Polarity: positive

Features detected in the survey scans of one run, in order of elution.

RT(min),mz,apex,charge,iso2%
15.69,716.205,1.0e1,-,-
15.69,644.608,3.5e1,-,-
15.69,609.617,3.4e1,-,-
15.69,565.554,3.4e1,-,-
15.69,563.546,3.4e1,-,-
15.69,512.516,3.2e1,-,-
15.69,589.552,2.8e1,-,-
15.69,666.702,2.7e1,-,-
15.69,245.885,2.6e1,-,-
15.69,643.607,1.8e1,-,-
15.69,357.263,1.8e1,-,-
15.69,401.284,1.6e1,-,-
15.69,671.630,1.4e1,-,-
15.70,520.491,2.8e1,-,-
15.70,492.457,1.4e1,-,-
15.70,486.501,1.0e1,-,-
15.71,540.554,4.9e1,1,-
15.71,582.603,4.8e1,-,-
15.71,678.680,2.8e1,-,-
15.71,665.660,2.5e1,-,-
15.71,692.700,2.5e1,-,-
15.71,401.293,2.0e1,-,-
15.72,607.596,3.3e1,-,-
15.72,635.625,2.9e1,-,-
15.72,652.674,2.7e1,-,-
15.72,498.507,2.7e1,-,-
15.72,612.560,2.3e1,-,-
15.72,570.600,2.2e1,-,-
15.72,158.973,1.3e1,-,-
15.73,596.619,5.1e1,-,-
15.73,165.995,2.6e1,-,-
15.73,611.628,2.3e1,-,-
15.73,500.520,1.4e1,-,-
15.73,100.960,1.4e1,-,-
15.73,531.390,1.0e1,-,-
15.74,622.635,5.1e1,-,-
15.74,496.487,2.8e1,-,-
15.74,642.589,2.8e1,-,-
15.74,932.635,2.5e1,-,-
15.74,556.572,2.1e1,-,-
15.74,705.685,1.9e1,-,-
15.74,102.091,1.4e1,-,-
15.75,510.506,4.0e1,-,-
15.75,658.628,3.2e1,-,-
15.75,245.886,2.7e1,-,-
15.75,938.595,2.3e1,-,-
15.75,494.480,2.1e1,-,-
15.75,728.692,1.7e1,-,-
15.75,424.375,1.4e1,-,-
15.75,415.307,1.2e1,-,-
15.75,731.703,1.2e1,-,-
15.75,734.760,1.0e1,-,-
15.75,652.666,3.4e1,-,-
15.75,581.578,3.2e1,-,-
15.75,407.340,3.1e1,-,-
15.75,555.576,2.6e1,-,-
15.75,542.560,1.9e1,-,-
15.75,443.352,1.7e1,-,-
15.75,928.259,1.5e1,-,-
15.75,137.969,1.3e1,-,-
15.75,744.729,1.0e1,-,-
15.76,622.626,5.0e1,-,-
15.76,593.581,4.5e1,-,-
15.76,522.509,4.3e1,-,-
15.76,659.652,2.0e1,-,-
15.76,657.627,1.8e1,-,-
15.77,937.594,5.1e1,-,-
15.77,662.657,4.3e1,-,-
15.77,610.636,3.8e1,-,-
15.77,544.502,1.4e1,-,-
15.78,540.548,5.0e1,-,-
15.78,631.595,2.8e1,-,-
15.78,549.521,2.5e1,-,-
15.78,587.549,1.8e1,-,-
15.79,524.528,4.6e1,-,-
15.79,569.591,3.0e1,-,-
15.79,639.655,1.9e1,-,-
15.79,667.596,1.5e1,-,-
15.79,486.494,1.3e1,-,-
15.80,602.574,4.8e1,-,-
15.80,548.527,4.6e1,-,-
15.80,758.562,3.9e1,-,-
15.80,672.641,3.5e1,-,-
15.80,690.695,3.0e1,-,-
15.80,521.482,2.7e1,-,-
15.80,354.205,2.4e1,-,-
15.80,708.739,1.6e1,-,-
15.80,397.223,4.7e1,-,-
15.80,637.637,3.5e1,-,-
15.80,649.649,3.0e1,-,-
15.80,651.655,3.0e1,-,-
15.80,563.537,2.9e1,-,-
15.81,660.635,3.6e1,-,-
15.81,614.566,3.6e1,1,-
15.81,553.559,3.5e1,-,-
15.81,223.994,3.4e1,-,-
15.81,674.662,3.2e1,-,-
15.81,698.659,2.3e1,-,-
15.81,103.960,2.2e1,-,-
15.81,511.501,2.0e1,-,-
15.81,436.382,1.6e1,-,-
15.81,105.958,1.1e1,-,-
15.82,182.967,4.1e1,-,-
15.82,623.645,3.1e1,-,-
15.82,927.251,2.7e1,-,-
15.82,570.608,2.5e1,-,-
15.82,138.984,2.1e1,-,-
15.82,687.632,2.0e1,-,-
15.82,493.455,1.3e1,-,-
15.83,524.521,5.3e1,1,-
15.83,648.651,5.1e1,-,-
15.83,630.601,3.9e1,-,-
15.83,642.611,2.6e1,-,-
15.83,641.591,2.5e1,-,-
15.83,542.572,2.1e1,-,-
15.83,599.528,1.8e1,-,-
15.83,480.454,1.5e1,-,-
15.84,631.605,3.0e1,-,-
15.84,686.663,2.6e1,-,-
15.84,523.509,2.4e1,-,-
15.84,715.212,2.0e1,-,-
15.84,691.678,2.0e1,-,-
15.84,112.093,1.5e1,-,-
15.85,243.889,5.2e1,-,-
15.85,634.623,4.8e1,-,-
15.85,526.532,3.7e1,-,-
15.85,575.533,3.4e1,-,-
15.85,186.987,3.3e1,-,-
15.85,520.487,2.9e1,-,-
15.85,561.510,2.9e1,-,-
15.85,655.617,2.3e1,-,-
15.85,170.101,1.2e1,-,-
15.86,560.523,3.6e1,-,-
15.86,676.681,3.4e1,-,-
15.86,680.689,2.9e1,-,-
15.86,142.993,2.3e1,-,-
15.86,541.565,2.3e1,-,-
15.86,716.702,2.1e1,-,-
15.86,102.130,1.9e1,-,-
15.86,713.662,1.5e1,-,-
15.86,137.969,1.0e1,-,-
15.86,632.622,4.5e1,-,-
15.86,692.693,3.1e1,-,-
15.86,603.555,2.9e1,-,-
15.86,473.362,1.6e1,-,-
15.86,625.529,1.3e1,-,-
15.86,149.026,1.0e1,-,-
15.87,562.540,5.3e1,-,-
15.87,598.633,2.9e1,-,-
15.87,629.579,2.7e1,-,-
15.87,718.740,2.1e1,-,-
15.87,112.088,1.8e1,-,-
15.87,286.912,1.2e1,-,-
15.87,100.959,1.1e1,-,-
15.88,141.001,4.5e1,-,-
15.88,510.513,4.2e1,1,-
15.88,581.584,4.1e1,-,-
15.88,582.592,3.7e1,-,-
15.88,357.267,2.9e1,-,-
15.88,601.548,2.6e1,-,-
15.88,484.492,1.9e1,-,-
15.89,536.518,4.8e1,-,-
15.89,609.613,4.5e1,-,-
15.89,563.538,3.6e1,-,-
15.89,384.352,3.4e1,-,-
15.89,645.614,2.9e1,-,-
15.89,600.550,2.5e1,-,-
15.89,140.963,9.1e0,-,-
15.90,602.566,3.9e1,-,-
15.90,565.557,3.5e1,-,-
15.90,577.554,3.4e1,-,-
15.90,607.609,3.3e1,-,-
15.90,628.572,3.2e1,-,-
15.90,663.671,3.1e1,-,-
15.90,612.530,2.5e1,-,-
15.90,714.685,2.2e1,-,-
15.90,671.637,2.0e1,-,-
15.91,610.627,5.1e1,1,-
15.91,676.671,4.2e1,-,-
15.91,113.017,3.9e1,-,-
15.91,579.563,3.7e1,-,-
15.91,605.586,3.6e1,-,-
15.91,520.496,2.6e1,-,-
15.91,546.513,2.5e1,-,-
15.91,561.528,2.0e1,-,-
15.91,574.539,4.2e1,-,-
15.91,615.553,1.9e1,-,-
15.91,729.682,1.3e1,-,-
15.91,250.185,1.1e1,-,-
15.92,650.653,5.0e1,-,-
15.92,624.637,4.6e1,-,-
15.92,547.502,2.2e1,-,-
15.92,513.534,1.6e1,-,-
15.92,685.631,1.5e1,-,-
15.92,639.548,1.2e1,-,-
15.93,633.612,2.9e1,-,-
15.93,544.499,1.4e1,-,-
15.94,666.680,4.0e1,-,-
15.94,688.663,3.6e1,-,-
15.94,245.880,2.0e1,-,-
